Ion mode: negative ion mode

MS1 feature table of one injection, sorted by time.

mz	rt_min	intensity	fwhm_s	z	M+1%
1096.559	34.93	2.3e3	38	-	-
590.055	34.96	4.3e3	309	-	-
592.051	34.96	2.5e3	102	-	-
672.809	34.96	1.8e3	13	-	-
568.073	35.00	7.0e3	317	-	-
465.271	35.00	3.4e3	18	-	-
359.410	35.00	1.6e3	13	-	-
239.441	35.00	1.2e3	9	-	-
223.473	35.00	1.2e3	30	-	-
659.286	35.03	4.4e3	12	2	48
1273.573	35.03	2.8e3	9	1	62
1173.520	35.03	2.5e3	9	-	-
695.815	35.03	2.1e3	17	-	-
746.196	35.03	1.3e3	9	-	-
467.214	35.07	2.0e3	14	-	-
661.309	35.11	1.3e4	14	1	31
615.304	35.11	3.9e3	14	-	-
1270.614	35.11	2.0e3	10	-	-
905.235	35.11	1.8e3	10	-	-
164.951	35.11	1.2e3	17	-	-
1210.589	35.15	4.4e3	12	-	-
222.956	35.15	3.7e3	119	-	-
501.198	35.15	1.7e3	17	-	-
1390.624	35.19	1.3e4	15	-	-
1343.612	35.19	9.4e3	15	1	69
965.296	35.19	6.3e3	17	1	47
751.303	35.19	5.2e3	15	2	88
446.276	35.19	4.4e3	12	-	-
440.929	35.19	3.4e3	112	-	-
804.291	35.19	3.1e3	12	-	-
694.306	35.19	2.5e3	10	2	64
395.112	35.19	2.5e3	104	-	-
455.193	35.19	2.5e3	17	-	-
523.181	35.19	2.2e3	17	-	-
712.295	35.19	1.5e3	12	-	-
962.501	35.19	1.3e3	10	-	-
1092.529	35.19	1.3e3	17	-	-
839.291	35.19	1.2e3	17	-	-
1112.509	35.24	6.9e3	12	1	54
453.647	35.24	2.7e3	12	2	38
